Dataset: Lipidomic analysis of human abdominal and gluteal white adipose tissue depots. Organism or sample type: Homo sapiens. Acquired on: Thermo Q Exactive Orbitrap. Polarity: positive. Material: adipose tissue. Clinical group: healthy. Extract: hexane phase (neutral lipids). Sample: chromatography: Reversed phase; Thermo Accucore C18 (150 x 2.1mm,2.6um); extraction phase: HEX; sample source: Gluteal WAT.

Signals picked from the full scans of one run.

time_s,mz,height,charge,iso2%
1203,313.1442,3.8e5,-,-
1203,447.2797,3.4e5,-,-
1206,563.5043,1.3e6,1,-
1206,906.7952,1.1e6,-,-
1206,861.6632,8.5e5,-,-
1206,663.4543,7.6e5,-,-
1206,628.5523,4.9e5,-,-
1206,638.5720,4.8e5,-,-
1206,482.4067,4.8e5,-,-
1206,293.2121,3.6e5,-,-
1208,829.6678,8.6e5,-,-
1208,917.7590,8.3e5,-,-
1208,509.4575,7.0e5,-,-
1208,843.7455,4.5e5,-,-
1211,962.8182,1.0e6,1,-
1211,297.2433,5.0e5,-,-
1211,279.2325,4.5e5,-,-
1214,929.8129,9.1e5,-,-
1214,537.4888,7.7e5,-,-
1214,640.4643,4.7e5,-,-
1214,329.0058,2.3e5,-,-
1216,516.4269,8.5e5,-,-
1219,854.7653,1.1e6,1,-
1219,464.3588,5.4e5,-,-
1240,805.7246,7.9e5,-,-
1242,843.6880,7.9e5,-,-
1250,850.6939,1.3e6,-,-
1250,313.2743,8.3e5,-,-
1253,804.7468,1.1e6,-,-
1253,552.4117,6.0e5,-,-
1255,921.7275,1.1e6,-,-
1255,958.7928,1.1e6,-,-
1255,956.8497,9.8e5,-,-
1255,859.7969,8.1e5,-,-
1258,977.8383,1.1e6,-,-
1258,452.3229,8.1e5,1,-
1258,817.6690,5.0e5,-,-
1258,540.4485,3.3e5,-,-
1261,516.4273,7.0e5,-,-
1261,626.5373,4.1e5,-,-
1263,955.7739,6.6e5,-,-
1263,964.8322,6.5e5,-,-
1263,251.2010,4.6e5,-,-
1263,419.2476,3.2e5,-,-
1266,947.7358,9.5e5,1,-
1266,646.3809,5.8e5,-,-
1266,438.3796,4.3e5,-,-
1266,327.2534,3.8e5,-,-
1266,286.2384,3.8e5,-,-
1266,474.3068,3.5e5,-,-
1269,1004.8644,8.5e5,-,-
1269,591.5361,7.5e5,-,-
1269,884.8075,7.3e5,-,-
1269,488.3957,6.0e5,-,-
1269,818.7609,5.2e5,-,-
1269,297.2430,4.8e5,-,-
1269,267.1962,3.4e5,-,-
1271,957.7873,1.4e6,-,-
1271,361.2226,1.3e6,-,-
1271,909.7242,1.3e6,-,-
1271,858.7935,1.2e6,-,-
1271,794.7241,6.5e5,-,-
1271,371.3164,4.1e5,-,-
1271,394.3533,3.9e5,-,-
1271,293.2118,3.9e5,-,-
1274,596.4385,4.6e5,-,-
1274,327.0786,4.4e5,-,-
1274,279.1596,3.0e5,-,-
1276,395.3640,1.1e6,-,-
1276,966.8487,1.0e6,-,-
1276,918.8348,9.8e5,-,-
1276,526.4324,5.3e5,-,-
1282,603.4517,9.6e5,-,-
1284,883.7975,1.1e6,-,-
1292,339.2899,8.8e5,-,-
1297,861.7779,1.3e6,-,-
1300,876.4911,8.6e5,-,-
1305,601.5203,1.4e6,-,-
1305,924.7487,7.6e5,-,-
1305,849.9957,6.7e5,-,-
1305,606.5540,6.0e5,-,-
1308,850.9440,1.2e6,-,-
1308,851.6086,7.4e5,-,-
1308,553.5110,7.4e5,-,-
1311,549.4888,1.1e6,1,-
1316,934.7918,1.2e6,-,-
1316,884.7656,1.1e6,-,-
1316,966.8502,5.0e5,-,-
1316,684.4904,4.1e5,-,-
1316,263.2375,3.1e5,-,-
1318,576.5074,9.3e5,-,-
1321,924.7364,8.3e5,-,-
1321,936.8382,4.4e5,-,-
1324,845.7026,1.0e6,1,23
1324,780.7449,1.0e6,1,-
1324,941.8353,9.9e5,-,-
1324,563.5043,7.7e5,-,-
1324,596.4383,4.8e5,-,-
1324,617.5517,4.4e5,1,-
1324,328.2485,3.1e5,-,-
1326,474.3074,5.7e5,-,-
1326,898.8221,4.2e5,-,-
1326,728.5164,3.5e5,-,-
1326,452.3957,3.3e5,-,-
1326,403.2334,3.2e5,-,-
1329,959.8047,1.2e6,1,-
1329,1006.8808,5.9e5,1,-
1329,589.5206,4.4e5,-,-
1329,840.7554,3.6e5,-,-
1329,350.3270,3.5e5,-,-
1329,540.4483,2.8e5,-,-
1329,423.2001,2.6e5,-,-
1329,989.7747,2.6e5,-,-
1329,253.2165,2.2e5,-,-
1332,968.8653,1.0e6,1,-
1332,563.5404,9.8e5,1,-
1332,821.7437,7.7e5,-,-
1332,535.5099,4.8e5,1,-
1332,954.7413,3.8e5,-,-
1332,309.2062,3.1e5,-,-
1332,537.4893,2.8e5,-,-
1332,273.1677,2.6e5,-,-
1332,565.5680,2.3e5,-,-
1332,277.2168,1.7e5,-,-
1334,823.7586,1.2e6,-,-
1334,565.5205,1.2e6,1,-
1334,395.3644,9.6e5,-,-
1334,813.7327,9.4e5,-,-
1334,791.7521,6.3e5,-,-
1334,796.7418,5.5e5,1,-
1334,509.4939,4.9e5,-,-
1334,396.3673,4.9e5,-,-
1334,496.4219,4.5e5,-,-
1334,792.7080,3.8e5,-,-
1334,251.0471,3.5e5,-,-
1334,420.3332,3.2e5,-,-
1334,430.9152,3.2e5,-,-
1334,531.4102,2.6e5,-,-
1334,530.4059,2.2e5,-,-
1334,309.2278,1.9e5,-,-
1334,451.2308,1.6e5,-,-
1337,885.7288,1.1e6,1,-
1337,872.8092,7.6e5,-,-
1337,794.7246,6.0e5,-,-
1337,537.5254,4.8e5,-,-
1337,464.3594,3.7e5,-,-
1337,818.7272,3.3e5,-,-
1337,447.2792,3.3e5,-,-
1337,684.2031,3.2e5,-,-
1337,305.3038,2.8e5,-,-
1337,875.8279,2.4e5,-,-
1337,362.9269,2.2e5,-,-
1337,296.2305,2.0e5,-,-
1339,937.7428,1.0e6,-,-
1339,300.2902,3.5e5,-,-
1339,419.3165,3.4e5,-,-
1339,516.3914,2.3e5,-,-
1339,624.2376,2.2e5,-,-
1339,738.6237,2.0e5,-,-
1342,864.8726,7.9e5,1,-
1342,1002.9016,6.0e5,-,-
1342,610.1852,2.9e5,-,-
1342,314.2694,2.6e5,-,-
1342,343.2960,2.5e5,-,-
1342,285.2426,2.4e5,-,-
1345,931.0025,8.6e5,-,-
1345,993.7689,7.3e5,1,73
1345,1071.7717,6.7e5,-,-
1345,279.1594,5.5e5,-,-
1345,313.1439,5.1e5,-,-
1345,1139.7643,4.4e5,-,-
1345,766.6573,2.8e5,-,-
1345,399.2512,2.6e5,-,-
1345,413.2667,2.4e5,-,-
1345,698.2579,2.4e5,-,-
1347,820.7782,7.3e5,1,-
1347,970.8804,6.5e5,1,-
1347,369.1257,3.2e5,-,-
1350,1008.8935,9.7e5,1,-
1350,848.8072,9.2e5,1,-
1350,884.7761,7.5e5,-,-
1350,327.0085,3.6e5,-,-
1350,639.5776,3.3e5,-,-
1353,967.7417,7.4e5,-,-
1353,508.3859,5.1e5,-,-
1355,658.5091,3.1e5,-,-
1358,607.5599,9.8e5,-,-
1358,976.8850,9.6e5,1,-
1358,905.6365,7.9e5,-,-
1358,283.1911,3.1e5,-,-
1360,861.7760,4.9e5,-,-
1360,605.4690,3.6e5,-,-
1363,822.7937,9.5e5,-,-
1363,327.3821,3.6e5,-,-
1363,664.4589,3.4e5,-,-
1363,600.5217,2.8e5,-,-
1363,453.3264,2.7e5,-,-
1366,865.7678,5.7e5,-,-
1366,866.7661,5.2e5,-,-
1366,570.4585,4.7e5,-,-
1366,394.3536,4.7e5,-,-
1366,368.4256,4.1e5,-,-
1366,601.5208,3.2e5,-,-
1368,938.8533,1.2e6,1,-
1371,877.9807,6.9e5,-,-
1376,878.9846,1.2e6,-,-
1376,312.3631,7.8e5,-,-
1376,941.7278,6.5e5,-,-
1376,618.3499,3.4e5,-,-
1376,284.3317,3.2e5,-,-
1379,1019.7446,8.3e5,1,-
1379,839.7487,6.7e5,-,-
1379,420.3330,3.7e5,-,-
1379,291.2536,2.7e5,-,-
1379,614.4838,2.7e5,-,-
1379,309.2278,2.4e5,-,-
1382,1008.8940,9.4e5,1,-
1382,589.5561,6.4e5,-,-
1382,968.7456,6.4e5,-,-
1382,378.2493,4.8e5,-,-
1382,362.2261,3.7e5,-,-
1382,967.7435,3.4e5,-,-
1382,263.2375,2.8e5,-,-
1382,996.8972,2.6e5,-,-
1382,674.4127,2.4e5,-,-
1382,439.3829,1.9e5,-,-
1384,564.5443,1.0e6,-,-
1384,845.8005,7.4e5,-,-
1384,1126.9943,4.7e5,1,-
1387,848.8090,9.9e5,1,-
1387,853.9159,5.8e5,-,-
1387,610.5420,5.0e5,-,-
1387,1087.7379,3.8e5,-,-
1387,330.2642,1.7e5,-,-
1389,895.7741,1.4e6,1,-
1389,939.7802,9.0e5,1,28
1389,313.2742,7.4e5,1,-
1389,942.7374,7.2e5,-,-
1389,638.5733,6.2e5,-,-
1389,991.7912,5.4e5,1,-
1389,993.7330,4.5e5,-,-
1389,619.5675,3.7e5,-,-
1389,924.8541,3.6e5,-,-
1389,1061.7211,3.5e5,-,-
1389,916.7189,2.8e5,-,-
1389,600.4689,2.4e5,-,-
1389,380.3379,2.4e5,-,-
1389,641.4678,2.0e5,-,-
1392,874.8247,8.8e5,1,-
1392,980.8637,6.0e5,1,-
1392,591.5717,5.1e5,-,-
1392,512.4170,3.8e5,-,-
1392,943.8537,2.7e5,-,-
1392,792.7095,2.5e5,-,-
1392,523.4734,2.2e5,-,-
1392,516.3907,1.8e5,-,-
1395,813.7326,3.1e5,-,-
1395,291.1959,2.0e5,-,-
1397,819.7816,1.2e6,1,-
1397,537.5245,1.1e6,1,-
1397,516.4274,1.1e6,-,-
1397,1031.8234,8.5e5,1,-
1397,949.8214,7.2e5,1,-
1397,887.7486,4.2e5,1,-
1397,544.4586,3.9e5,1,-
1397,795.7277,3.5e5,-,-
1397,452.3957,3.4e5,-,-
1397,822.7928,3.1e5,-,-
1397,659.5980,2.2e5,-,-
1397,760.2236,1.8e5,-,-
1400,881.7586,1.3e6,-,-
1400,820.7407,1.1e6,1,-
1400,613.5611,4.4e5,-,-
1400,796.7391,3.9e5,1,-
1400,593.5511,3.7e5,-,-
1400,961.8225,3.7e5,-,-
1400,905.7605,3.7e5,-,-
1400,758.2232,3.0e5,-,-
1400,565.5205,3.0e5,-,-
1400,259.1541,2.8e5,-,-
1400,856.7462,2.8e5,-,-
1400,692.8353,1.7e5,-,-
1400,956.7546,1.7e5,-,-
1400,308.2801,1.5e5,-,-
1400,862.7511,1.5e5,-,-
1400,388.3426,1.3e5,-,-
1403,914.8559,1.3e6,-,-
1403,869.7578,1.1e6,1,-
1403,892.7430,9.0e5,-,-
1403,965.7782,6.6e5,1,-
1403,420.8859,5.0e5,-,-
1403,591.5362,4.5e5,1,-
1403,998.9113,2.5e5,-,-
1403,1015.8695,1.8e5,-,-
1405,834.7568,2.3e5,-,-
1405,270.9781,2.1e5,-,-
1405,280.2356,1.4e5,-,-
1408,850.8245,1.1e6,1,-
1408,940.8701,1.1e6,1,-
1408,836.7712,3.3e5,-,-
1408,863.7910,3.1e5,-,-
1408,966.8889,3.0e5,-,-
1408,565.5522,2.8e5,-,-
1408,636.5577,2.5e5,-,-
1408,861.7699,1.8e5,-,-
1408,855.7779,1.8e5,-,-
1408,647.3844,1.5e5,-,-
1408,268.1990,1.3e5,-,-
1411,815.7491,1.0e6,1,17
1411,793.7629,3.5e5,-,-
1411,889.8065,3.0e5,-,-
1411,624.8485,2.5e5,-,-
1411,764.6416,2.0e5,-,-
1411,681.4851,1.7e5,-,-
1411,270.2146,1.6e5,-,-
1411,642.5317,1.5e5,-,-
1411,490.3748,1.4e5,-,-
1411,864.7655,1.4e5,-,-
1413,631.5672,9.3e5,1,-
1413,1004.9176,6.3e5,1,-
1413,932.7129,6.1e5,-,-
1413,915.8341,5.0e5,-,-
1413,1104.0017,3.3e5,-,-
1413,1131.7588,2.8e5,-,-
1413,1160.9875,2.5e5,-,-
1413,460.3644,2.4e5,-,-
1413,989.9304,2.4e5,-,-
1413,998.7828,2.3e5,-,-
1413,350.3272,2.0e5,-,-
1413,772.5435,1.7e5,-,-
1413,827.7097,1.6e5,-,-
1416,995.7827,9.0e5,-,-
1416,1155.0286,8.8e5,-,-
1416,1073.7915,7.7e5,1,-
1416,1022.7925,7.2e5,-,-
1416,876.8383,6.0e5,1,-
1416,1141.7901,5.8e5,1,-
1416,1036.9258,3.4e5,1,-
1416,818.7251,3.3e5,1,-
1416,1063.7718,2.8e5,1,-
1416,396.3678,2.7e5,-,-
1416,393.2907,1.6e5,-,-
1416,571.4613,1.2e5,-,-
1419,933.9473,1.3e6,-,-
1419,603.5354,1.2e6,1,-
1419,932.9926,1.0e6,-,-
1419,847.7603,1.0e6,-,-
1419,1181.0469,6.0e5,1,-
1419,1023.8083,4.1e5,-,-
1419,639.5769,3.2e5,-,-
1419,408.3695,2.4e5,-,-
1419,640.5874,2.3e5,-,-
1419,401.2174,1.6e5,-,-
1419,319.2849,1.5e5,-,-
1419,509.3883,1.5e5,-,-
1419,665.4618,1.4e5,-,-
1421,893.7964,1.2e6,1,-
1421,975.9134,6.8e5,-,-
1421,824.8076,3.8e5,-,-
1421,496.4221,3.5e5,-,-
1421,1133.9670,3.1e5,1,-
1421,1159.9813,3.1e5,-,-
1421,556.8611,2.1e5,-,-
1421,766.6935,1.8e5,-,-
1421,518.3701,1.7e5,-,-
1421,770.8543,1.5e5,-,-
1421,425.1357,1.4e5,-,-
1424,942.8856,1.2e6,1,-
1424,998.9117,1.1e6,1,-
1424,1129.0138,8.8e5,1,-
1424,915.8589,8.1e5,-,-
1424,977.8514,7.9e5,-,-
1424,438.3800,6.2e5,-,-
1424,921.8281,3.0e5,-,-
1424,968.9003,2.9e5,-,-
1424,967.8908,2.3e5,-,-
1424,686.2032,1.9e5,-,-
1424,644.4961,1.6e5,-,-
1424,793.7127,1.3e5,-,-
1426,850.8249,9.9e5,-,-
1426,1156.0307,7.7e5,-,-
1426,482.4064,5.8e5,1,-
1426,1102.9975,4.7e5,-,-
1426,341.3057,3.3e5,-,-
1426,658.5112,2.0e5,-,-
1426,647.3850,1.3e5,-,-
1429,1183.7580,3.9e5,1,-
1429,370.2958,2.0e5,-,-
1429,340.2932,1.5e5,-,-
1432,969.7642,1.1e6,1,47
1432,1047.7816,9.1e5,1,31
1432,996.7804,7.0e5,1,-
1432,1115.7698,6.5e5,1,-
1432,1105.7370,3.9e5,1,-
1432,937.8912,3.7e5,-,-
1432,1037.7535,3.5e5,1,-
1432,281.2481,3.1e5,-,-
1432,728.5178,2.6e5,-,-
1432,1132.7590,2.4e5,-,-
1432,585.5295,1.9e5,-,-
